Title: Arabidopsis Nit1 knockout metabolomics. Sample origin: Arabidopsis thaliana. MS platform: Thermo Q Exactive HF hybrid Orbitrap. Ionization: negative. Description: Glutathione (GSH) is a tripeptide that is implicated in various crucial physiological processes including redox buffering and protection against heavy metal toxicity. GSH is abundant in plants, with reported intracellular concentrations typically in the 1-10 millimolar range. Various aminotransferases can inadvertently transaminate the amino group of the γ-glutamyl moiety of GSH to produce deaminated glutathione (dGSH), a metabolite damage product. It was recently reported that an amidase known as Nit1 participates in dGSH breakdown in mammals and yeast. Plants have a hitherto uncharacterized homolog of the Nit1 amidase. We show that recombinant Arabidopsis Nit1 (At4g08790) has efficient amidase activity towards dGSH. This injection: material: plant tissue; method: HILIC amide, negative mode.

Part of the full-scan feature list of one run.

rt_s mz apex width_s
588 89.023 3.8e5 6
588 269.055 2.6e6 4
588 132.029 8.8e5 7
588 643.174 4.1e5 4
588 111.008 4.0e5 5
588 96.959 3.5e5 2
589 606.076 1.7e6 2
589 261.073 1.0e6 5
589 275.041 7.2e5 5
590 209.030 2.2e6 4
590 115.003 1.0e6 3
590 129.018 7.0e5 3
590 260.125 6.5e5 2
590 302.136 3.6e5 6
591 289.116 9.7e5 2
591 112.936 1.0e6 1
593 195.926 3.7e6 5
593 176.916 3.4e6 5
593 97.958 3.3e6 2
593 96.696 5.7e5 2
593 79.956 5.7e5 4
593 198.918 5.4e5 4
593 97.222 5.0e5 2
593 95.803 4.0e5 4
593 198.927 3.8e5 4
593 178.912 3.7e5 2
593 194.180 3.5e5 2
593 195.678 3.3e5 2
593 259.840 3.8e5 2
594 535.037 2.8e5 2
595 194.879 8.3e5 4
595 314.877 6.6e5 5
595 232.883 4.5e5 6
595 218.905 3.7e5 6
595 330.842 2.7e5 4
596 336.859 5.2e5 4
596 112.936 4.4e5 5
596 96.968 1.0e6 2
596 115.002 4.1e5 2
597 115.003 7.2e5 2
597 259.013 5.9e5 2
597 149.045 5.4e5 3
598 191.019 3.3e6 2
598 318.998 2.1e6 2
598 195.050 1.1e6 3
598 221.030 9.0e5 3
598 306.998 8.2e5 2
598 209.030 6.1e5 3
598 261.073 5.7e5 3
598 293.019 4.7e5 2
598 147.029 4.5e5 4
598 282.953 3.1e5 2
598 231.931 3.0e5 4
598 135.029 2.6e5 2
598 359.041 1.3e6 1
598 96.968 1.2e6 4
598 275.041 4.0e5 2
598 356.990 3.3e5 2
598 247.046 2.6e5 2
599 259.023 6.9e5 3
599 130.983 1.1e6 2
599 517.142 3.1e5 3
600 128.034 1.7e6 6
600 418.043 1.3e6 3
600 101.023 9.1e5 2
600 164.934 4.0e5 5
600 175.968 3.9e6 3
600 289.949 3.8e6 2
600 302.136 3.1e6 3
600 272.959 3.0e6 3
600 114.988 2.6e6 3
600 130.983 1.4e6 2
600 324.105 4.6e5 3
600 284.125 3.9e5 3
600 115.988 3.5e5 4
600 165.939 3.1e5 4
600 386.940 3.1e5 4
600 100.932 2.9e5 9
601 306.940 3.3e6 5
601 148.968 3.0e5 5
603 96.968 1.1e6 3
603 425.081 3.2e5 3
603 182.929 6.4e5 5
603 240.902 3.5e5 3
603 216.876 2.6e5 4
604 187.860 4.4e5 3
604 214.880 9.2e5 4
604 241.899 8.5e5 3
604 243.899 4.5e5 3
604 189.858 2.9e5 3
605 128.034 1.8e6 4
606 191.019 3.6e6 2
606 611.146 2.9e6 2
606 195.050 2.6e6 3
606 275.041 1.1e6 3
606 209.030 1.0e6 2
606 221.030 9.2e5 2
606 261.073 8.0e5 3
606 132.029 5.5e5 8
606 147.029 5.5e5 3
606 115.003 5.3e5 9
606 254.015 4.9e5 22
606 179.055 4.8e5 13
606 319.031 4.3e5 3
606 149.045 4.2e5 13
606 301.020 3.4e5 4
606 175.024 3.4e5 13
606 129.018 3.0e5 4
606 293.052 3.0e5 3
606 173.008 2.6e5 3
609 112.985 4.3e5 3
609 128.034 1.9e6 5
609 96.968 1.1e6 8
609 114.988 3.1e5 3
613 165.040 2.4e6 10
613 132.029 3.7e5 3
614 112.985 5.0e5 2
617 132.029 2.9e5 5
619 128.034 1.7e6 7
619 243.899 8.4e5 13
619 245.895 3.1e5 12
619 101.023 9.8e5 27
620 112.984 4.8e5 5
622 128.034 1.5e6 5
624 208.936 1.0e6 30
625 191.946 9.6e5 43
625 321.904 4.2e5 16
625 304.914 5.7e5 16
625 162.838 3.1e5 28
625 338.895 2.9e5 18
626 160.841 3.0e5 30
627 101.023 7.2e5 3
627 146.961 2.9e5 6
628 128.034 1.7e6 4
629 96.959 2.8e5 3
631 213.883 4.0e5 26
632 101.023 8.6e5 2
635 189.857 1.7e6 160
635 112.985 5.2e5 4
635 170.832 4.5e5 29
635 168.836 3.0e5 29
636 96.968 7.3e5 5
640 240.902 7.8e5 80
640 199.849 6.4e5 67
640 191.855 2.9e5 153
640 201.847 2.7e5 63
641 187.860 2.8e6 160
641 128.034 1.6e6 11
641 141.867 3.0e5 9
641 197.852 1.4e6 72
641 195.855 1.1e6 74
641 96.968 7.4e5 7
644 101.023 7.2e5 2
646 141.867 2.6e5 17
646 112.984 5.7e5 7
648 128.034 1.6e6 7
650 133.013 8.1e5 25
650 96.968 6.7e5 2
650 112.984 5.5e5 4
654 96.968 6.5e5 5
657 133.013 1.2e6 56
657 224.909 5.4e5 131
657 132.867 2.6e5 11
659 96.968 6.8e5 7
661 191.019 2.1e6 118
661 128.034 1.7e6 9
662 101.023 6.8e5 3
662 112.985 5.3e5 2
665 128.034 1.3e6 2
668 112.984 6.2e5 8
668 222.874 5.0e5 80
668 224.871 4.8e5 82
669 128.034 1.6e6 3
669 96.968 6.9e5 4
670 146.938 4.0e5 16
672 96.968 6.2e5 4
673 112.984 5.5e5 4
673 101.023 7.5e5 3
675 112.984 5.9e5 6
680 128.034 1.7e6 5
680 101.023 9.9e5 14
680 96.968 6.5e5 23
683 112.984 6.2e5 9
683 146.938 4.5e5 9
688 101.023 7.5e5 3
692 112.984 5.6e5 9
692 128.034 1.5e6 5
696 146.938 5.3e5 53
696 128.034 1.6e6 3
696 190.928 5.9e5 96
696 154.973 2.9e5 18
697 152.978 2.6e5 35
700 112.985 5.4e5 2
700 128.034 1.7e6 4
700 168.886 1.5e6 54
700 101.023 1.0e6 13
700 96.968 6.0e5 4
701 180.973 1.0e6 34
702 178.977 7.4e5 35
702 112.984 5.7e5 6
702 206.972 5.2e5 34
702 242.899 3.9e5 84
702 154.973 3.2e5 16
704 195.905 2.8e6 88
704 128.034 1.6e6 7
704 170.883 5.1e5 103
704 132.867 2.8e5 3
709 96.968 5.1e5 11
710 128.034 1.5e6 2
710 101.023 8.4e5 3
710 186.897 3.1e5 125
712 103.919 3.2e5 64
713 239.904 1.3e6 85
713 101.023 9.7e5 5
713 122.893 3.2e5 85
713 213.916 2.8e5 82
714 216.877 3.5e6 110
714 128.034 1.7e6 4
714 168.886 1.6e6 50
714 212.884 7.6e5 108
714 132.867 3.0e5 6
717 96.968 4.5e5 4
720 101.023 8.8e5 6
720 132.867 3.2e5 4
720 141.867 2.7e5 54
721 112.984 5.7e5 11
722 101.023 7.4e5 3
722 132.867 2.8e5 2
727 96.968 4.3e5 12
728 133.013 7.7e5 25
728 96.969 3.7e5 2
729 132.867 3.0e5 8
729 128.034 1.7e6 17
732 101.023 9.0e5 5
734 128.034 1.7e6 7
734 112.984 5.6e5 4
735 141.867 2.6e5 46
737 101.023 8.4e5 10
742 112.985 5.4e5 3
745 112.984 5.9e5 6
746 101.023 8.6e5 8
748 112.984 5.9e5 4
751 128.034 1.8e6 5
752 96.968 3.5e5 4
753 101.023 8.0e5 4
754 96.968 3.3e5 8
755 101.023 6.7e5 4
757 112.984 5.4e5 3
759 128.034 1.9e6 3
761 128.034 1.8e6 2
761 112.984 5.5e5 4
764 112.984 5.4e5 16
765 133.013 9.5e5 3
765 168.886 8.4e5 28
766 245.895 4.3e5 216
766 128.034 1.9e6 5
766 101.023 7.9e5 8
769 128.034 1.7e6 3
773 128.034 1.6e6 3
773 101.023 8.1e5 10
779 112.984 5.3e5 9
780 175.024 1.9e6 1
780 194.049 3.0e5 2
780 96.968 2.8e5 4
781 128.034 2.0e6 2
781 133.013 1.0e6 6
781 101.023 7.9e5 5
781 101.023 5.5e5 3
782 128.034 2.0e6 4
783 175.024 1.0e6 4
786 101.023 5.4e5 3
788 112.984 5.3e5 3
790 128.034 1.8e6 5
792 128.034 1.7e6 3
794 112.984 5.1e5 20
796 128.034 1.8e6 5
799 101.023 5.8e5 2
800 101.023 7.0e5 2
800 161.045 2.6e5 30
801 101.023 5.3e5 3
803 243.899 1.1e6 218
804 128.034 1.9e6 7
804 231.943 1.3e6 106
804 316.921 6.3e5 95
804 401.899 4.8e5 45
804 417.873 2.9e5 60
808 101.023 4.1e5 3
809 128.034 1.8e6 2
810 128.034 1.9e6 3
811 112.984 4.8e5 10
813 133.013 7.5e5 13
815 101.023 6.3e5 4
819 112.984 4.4e5 5
820 128.034 2.0e6 6
820 101.023 6.3e5 15
823 112.984 4.2e5 4
828 128.034 2.0e6 13
829 133.013 6.7e5 6
829 112.984 4.2e5 4
829 116.927 2.6e5 5
830 100.932 3.3e5 3
833 133.013 6.2e5 7
833 112.984 4.1e5 4
836 116.927 2.8e5 6
837 112.984 4.0e5 5
837 116.927 3.0e5 1
839 134.894 3.0e5 2
839 161.913 2.7e5 13
840 116.927 3.0e5 2
841 100.933 4.6e5 2
841 112.984 3.7e5 5
843 100.932 4.8e5 4
844 112.984 3.6e5 5
844 116.927 3.3e5 4
844 128.034 1.8e6 6
844 101.023 5.2e5 7
844 134.894 2.6e5 6
845 119.946 2.6e5 7
848 116.927 3.4e5 4
848 119.946 2.9e5 2
849 101.023 4.2e5 2
850 134.894 3.0e5 7
854 112.985 3.7e5 1
856 128.034 2.0e6 7
856 116.927 4.6e5 8
858 128.034 1.9e6 2
858 144.922 2.7e5 2
860 101.023 4.9e5 3
860 112.984 4.5e5 12
861 128.034 2.1e6 4
862 144.922 3.0e5 4
863 101.023 4.9e5 7
864 144.922 3.4e5 1
864 144.922 3.8e5 1
867 134.894 4.4e5 17
867 144.922 4.0e5 3
868 100.932 1.4e6 4
868 133.013 5.8e5 6
869 128.034 2.1e6 3
870 128.034 2.1e6 3
872 144.922 4.7e5 3
874 128.034 2.0e6 4
874 112.984 4.6e5 9
874 101.023 3.2e5 3
875 119.946 6.5e5 10
875 133.013 6.1e5 15
878 116.927 5.9e5 37
879 144.922 5.5e5 6
880 112.984 4.5e5 6
881 101.023 3.8e5 3
882 144.922 5.7e5 5
882 134.894 4.6e5 15
882 128.034 2.3e6 5
883 121.943 2.5e5 6
884 128.034 2.2e6 4
886 119.946 7.9e5 11
886 144.922 6.5e5 6
886 112.984 4.8e5 8
887 100.932 1.9e6 19
889 128.034 2.0e6 2
889 133.013 6.1e5 2
889 112.984 4.5e5 3
890 121.943 2.8e5 6
892 128.034 2.2e6 3
892 119.946 8.4e5 4
894 128.034 2.0e6 3
894 101.023 4.1e5 9
894 121.943 2.7e5 4
895 144.922 6.6e5 6
896 100.932 2.1e6 8
896 133.013 6.4e5 5
896 112.984 4.5e5 6
898 128.034 2.1e6 2
898 144.922 6.3e5 2
898 101.023 3.8e5 3
898 116.927 5.6e5 4
898 112.985 4.4e5 2
